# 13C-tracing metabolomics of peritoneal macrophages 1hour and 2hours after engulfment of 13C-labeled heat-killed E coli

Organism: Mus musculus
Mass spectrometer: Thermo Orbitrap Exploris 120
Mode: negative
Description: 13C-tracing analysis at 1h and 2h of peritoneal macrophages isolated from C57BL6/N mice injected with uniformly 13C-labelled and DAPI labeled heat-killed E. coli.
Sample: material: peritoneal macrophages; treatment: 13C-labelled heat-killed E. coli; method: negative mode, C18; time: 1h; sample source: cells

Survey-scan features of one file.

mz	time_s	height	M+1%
307.195	202	1.2e5	-
804.569	202	1.1e5	-
699.981	202	1.1e5	-
112.015	202	8.3e4	-
845.566	203	2.3e5	-
157.123	203	1.0e5	-
509.384	203	3.2e5	-
68.996	203	1.8e5	-
723.477	203	1.1e5	-
336.966	203	1.1e5	-
618.484	203	1.0e5	-
764.524	203	5.1e5	-
587.356	203	2.2e5	-
97.328	203	1.1e5	-
848.453	203	1.1e5	-
349.073	203	1.0e5	-
715.423	203	1.0e5	-
281.249	203	9.3e4	-
795.166	203	8.0e4	-
482.334	204	2.1e5	-
734.498	204	8.2e4	-
383.257	204	1.2e5	-
125.900	204	1.1e5	-
187.098	204	9.9e4	-
684.456	204	9.8e4	-
547.235	204	9.1e4	-
127.341	204	1.6e5	-
128.035	204	1.4e5	-
698.973	204	1.0e5	-
166.994	204	9.3e4	-
337.018	204	9.3e4	-
268.059	204	1.5e5	-
734.435	204	1.3e5	-
735.479	204	9.6e4	-
518.281	205	1.4e5	-
343.181	205	8.3e4	-
365.249	205	4.5e5	-
766.516	205	3.6e5	-
91.317	205	2.1e5	-
697.463	205	1.8e5	41
481.115	205	1.1e5	-
725.497	205	1.0e5	-
673.463	205	9.9e4	-
178.067	205	8.9e4	-
160.911	205	8.1e4	-
489.265	205	7.7e4	-
295.264	205	1.9e5	-
447.236	205	1.8e5	-
846.560	205	1.7e5	-
331.284	205	1.3e5	-
753.553	205	1.2e5	-
367.216	205	1.2e5	-
816.576	205	1.1e5	-
255.088	205	1.1e5	-
850.491	205	8.8e4	-
793.557	205	8.5e4	-
735.981	205	7.7e4	-
509.383	205	3.2e5	-
823.645	205	2.4e5	-
471.274	205	1.1e5	-
309.174	205	1.0e5	-
192.083	205	9.6e4	-
765.527	206	2.4e5	-
127.341	206	1.6e5	-
536.406	206	1.2e5	-
714.428	206	1.1e5	-
740.636	206	1.0e5	-
595.371	206	9.9e4	-
850.646	206	8.1e4	-
515.362	206	8.0e4	-
127.841	206	7.9e4	-
461.349	206	7.6e4	-
367.246	206	2.4e5	-
392.317	206	1.6e5	-
80.002	206	1.5e5	-
682.547	206	1.3e5	-
725.532	206	1.3e5	-
411.288	206	9.7e4	-
445.256	206	8.8e4	-
799.554	206	8.3e4	-
457.275	206	7.7e4	-
80.917	206	6.3e5	-
369.268	206	4.2e5	-
457.382	206	2.1e5	-
818.592	206	1.5e5	-
118.970	206	1.0e5	-
762.585	206	9.3e4	-
365.286	207	1.8e5	-
108.902	207	1.7e5	-
421.405	207	1.5e5	-
791.403	207	1.1e5	-
166.994	207	9.7e4	-
740.539	207	1.2e5	-
337.018	207	1.1e5	-
771.533	207	1.1e5	-
151.874	207	1.0e5	-
650.521	207	1.0e5	-
147.019	207	7.6e4	-
395.239	207	1.0e5	-
194.906	207	9.7e4	-
539.326	207	9.6e4	-
147.959	207	1.3e5	-
345.174	207	1.1e5	-
794.528	207	9.9e4	-
758.498	207	9.8e4	-
747.517	208	4.9e5	-
813.546	208	1.2e5	-
348.093	208	1.2e5	-
112.015	208	1.1e5	-
445.248	208	9.3e4	-
168.989	208	8.8e4	-
311.981	208	8.3e4	-
768.550	208	7.9e4	-
712.487	208	1.0e5	-
403.325	208	9.2e4	-
160.911	208	7.9e4	-
365.279	208	4.2e5	-
389.326	208	2.3e5	-
493.188	208	1.1e5	-
509.387	208	3.2e5	24
437.305	208	2.7e5	-
713.426	208	1.9e5	-
551.363	208	1.1e5	-
97.328	208	1.1e5	-
484.331	208	9.9e4	-
119.947	208	9.6e4	-
665.317	208	8.4e4	-
117.930	208	8.3e4	-
383.256	209	1.1e5	-
446.243	209	4.4e5	-
389.292	209	2.3e5	-
341.044	209	1.3e5	-
699.478	209	1.3e5	64
389.288	209	1.1e5	-
673.463	209	1.0e5	-
526.377	209	1.4e5	-
367.250	209	1.1e5	-
705.581	209	1.1e5	-
780.472	209	9.8e4	-
698.469	209	9.5e4	-
740.499	209	9.0e4	-
185.075	209	8.7e4	-
650.305	209	8.6e4	-
819.595	209	8.2e4	-
419.169	209	8.0e4	-
762.585	210	1.3e5	-
611.329	210	8.6e4	-
343.181	210	8.1e4	-
365.253	210	3.1e5	-
149.995	210	8.9e4	-
750.591	210	7.7e5	-
369.268	210	4.4e5	-
768.512	210	1.2e5	-
83.282	210	1.1e5	-
875.474	210	1.0e5	-
753.548	210	1.0e5	-
868.607	210	9.0e4	-
756.530	210	4.9e5	-
710.973	210	1.3e5	-
86.173	210	1.3e5	-
75.506	210	1.1e5	-
799.555	210	1.1e5	-
97.328	210	1.1e5	-
523.341	210	8.2e4	-
397.235	210	8.1e4	-
899.624	210	7.7e4	-
746.513	211	7.0e5	-
871.691	211	1.1e5	-
533.420	211	8.1e4	-
144.041	211	7.8e4	-
681.544	211	1.6e5	-
774.636	211	1.1e5	-
187.098	211	1.1e5	-
309.174	211	1.1e5	-
697.463	211	1.0e5	-
807.492	211	1.0e5	-
701.536	211	9.8e4	-
843.551	211	9.5e4	-
365.279	211	4.1e5	-
546.240	212	7.9e4	-
365.249	212	4.4e5	-
91.317	212	2.1e5	-
631.365	212	1.2e5	-
791.403	212	1.0e5	-
339.230	212	8.7e4	-
369.268	212	4.2e5	-
757.524	212	3.7e5	-
524.381	212	3.4e5	-
75.284	212	3.0e5	-
769.535	212	3.0e5	-
822.651	212	2.6e5	-
367.246	212	2.4e5	-
573.323	212	1.7e5	-
511.334	212	1.5e5	-
798.558	212	1.4e5	-
740.539	212	1.4e5	-
423.145	212	1.2e5	-
702.542	212	1.0e5	-
737.516	212	2.8e5	-
389.292	212	2.5e5	-
818.550	212	1.9e5	-
665.317	212	1.1e5	-
151.874	212	1.1e5	-
505.206	212	1.0e5	-
752.612	212	9.8e4	-
75.395	212	9.7e4	-
737.626	212	9.6e4	-
680.575	212	8.0e4	-
762.529	212	7.6e4	-
439.301	213	1.5e5	-
591.334	213	1.4e5	-
75.009	213	1.4e5	-
714.428	213	1.0e5	-
100.934	213	8.3e4	-
407.060	213	7.8e4	-
525.374	213	3.5e5	-
411.288	213	1.2e5	-
735.538	213	1.6e5	-
697.464	213	1.0e5	-
306.197	213	9.6e4	-
132.900	214	7.6e5	-
842.547	214	1.4e5	-
823.563	214	1.2e5	-
670.300	214	1.1e5	-
850.492	214	1.0e5	-
684.455	214	9.3e4	-
345.174	214	7.8e4	-
365.278	214	3.8e5	-
275.071	214	1.9e5	-
525.357	214	7.9e4	-
70.816	214	1.1e5	-
794.527	214	9.1e4	-
147.019	214	8.1e4	-
757.657	215	6.2e5	65
567.536	215	3.8e5	40
589.469	215	3.6e5	39
68.174	215	1.8e5	-
661.376	215	1.3e5	-
850.646	215	9.6e4	-
311.981	215	9.3e4	-
125.900	215	8.9e4	-
144.041	215	8.2e4	-
445.372	215	5.5e5	27
341.223	215	2.9e5	-
537.394	215	2.7e5	42
649.518	215	1.8e5	-
160.937	215	1.7e5	-
343.220	215	1.3e5	-
339.231	215	1.0e5	-
349.073	215	8.1e4	-
691.537	215	8.0e4	-
631.365	215	7.9e4	-
572.328	215	4.9e5	-
801.565	215	2.9e5	53
523.350	215	2.7e5	37
371.138	215	1.1e5	-
700.485	215	8.2e4	-
770.528	215	2.4e5	-
329.270	215	2.2e5	-
758.527	215	2.2e5	-
740.636	215	1.4e5	-
824.647	215	1.4e5	-
137.941	215	1.2e5	-
173.046	215	1.1e5	-
714.508	215	1.1e5	-
214.859	215	1.1e5	-
835.531	215	9.5e4	-
411.234	215	9.4e4	-
351.087	215	9.2e4	-
817.623	215	8.9e4	-
443.232	215	8.9e4	-
197.077	215	8.4e4	-
156.945	216	3.6e5	-
570.466	216	1.4e5	-
697.965	216	1.2e5	-
121.016	216	1.2e5	-
202.970	216	1.2e5	-
738.629	216	1.1e5	-
112.015	216	1.1e5	-
740.499	216	9.6e4	-
655.455	216	6.9e5	-
369.268	216	4.1e5	-
99.926	216	3.6e5	-
160.937	216	2.3e5	-
159.942	216	1.7e5	-
705.581	216	1.6e5	-
422.150	216	1.4e5	-
822.438	216	1.2e5	-
407.060	216	1.0e5	-
751.585	217	6.3e5	-
217.854	217	3.0e5	-
91.317	217	1.8e5	-
381.240	217	1.5e5	-
365.239	217	8.9e4	-
160.943	217	7.8e4	-
156.866	217	1.5e5	-
639.575	217	8.1e4	-
345.174	217	7.9e4	-
629.368	217	1.8e5	-
444.262	217	1.4e5	-
715.423	217	9.9e4	-
309.280	217	7.4e5	-
345.256	217	1.1e5	-
714.428	218	9.5e4	-
581.401	218	2.2e5	-
310.283	218	1.4e5	-
518.281	218	1.1e5	-
100.934	218	1.0e5	-
714.508	218	9.1e4	-
306.197	218	8.4e4	-
279.047	218	4.4e5	-
433.167	218	3.0e5	-
681.543	218	1.9e5	-
481.115	218	1.0e5	-
97.328	218	9.9e4	-
837.548	218	8.6e4	-
509.386	219	2.7e5	-
525.201	219	1.9e5	-
278.050	219	2.2e5	-
737.625	219	1.2e5	-
367.249	219	1.1e5	-
159.939	219	8.2e5	-
365.250	219	4.1e5	-
75.284	219	2.8e5	-
389.292	219	2.5e5	-
669.299	219	2.4e5	-
778.553	219	1.6e5	-
650.521	219	1.3e5	-
850.469	219	1.3e5	-
846.560	219	1.1e5	-
791.404	219	8.0e4	-
83.025	219	4.3e5	-
818.547	219	1.3e5	-
753.589	219	1.2e5	-
583.398	219	1.1e5	-
539.326	219	9.4e4	-
837.485	219	8.5e4	-
277.068	219	7.8e4	-
174.042	219	7.7e4	-
369.269	220	3.8e5	-
288.072	220	9.0e4	-
734.534	220	3.0e5	-
657.458	220	1.1e5	-
725.497	220	9.7e4	-
80.975	220	1.4e5	-
521.397	220	1.0e5	-
313.114	220	8.5e4	-
453.271	221	2.3e5	-
80.002	221	1.3e5	-
736.622	221	1.1e5	-
403.325	221	1.1e5	-
844.564	221	4.3e5	-
156.945	221	3.5e5	-
99.926	221	3.3e5	-
793.535	221	2.4e5	-
771.533	221	1.2e5	-
411.234	221	1.2e5	-
714.508	221	1.1e5	-
756.568	221	1.1e5	-
516.391	221	9.3e4	-
336.966	221	9.1e4	-
337.018	221	8.0e4	-
767.542	221	6.3e5	-
820.564	221	5.8e5	-
700.529	221	2.8e5	43
87.009	221	2.2e5	-
849.644	221	2.0e5	-
778.555	221	1.8e5	-
699.981	221	1.5e5	-
353.032	221	1.4e5	-
686.470	221	1.4e5	-
768.513	221	9.1e4	-
141.017	221	8.2e5	-
329.288	221	5.3e5	-
790.538	221	3.6e5	58
739.535	221	3.5e5	-
736.530	221	1.9e5	-
793.558	221	1.3e5	-
874.490	221	1.2e5	-
702.543	221	1.2e5	-
315.254	221	1.2e5	-
100.934	221	1.1e5	-
902.522	221	1.1e5	80
742.539	222	6.0e5	50
794.547	222	5.9e5	59
816.532	222	5.8e5	54
88.004	222	4.7e5	-
702.597	222	4.5e5	25
241.073	222	4.0e5	-
365.164	222	3.9e5	-
794.571	222	3.3e5	40
617.482	222	3.0e5	44
710.471	222	2.6e5	82
389.324	222	2.4e5	-
375.070	222	1.9e5	-
684.455	222	1.8e5	-
826.560	222	1.6e5	-
779.577	222	1.5e5	-
745.558	222	1.5e5	-
611.329	222	1.3e5	-
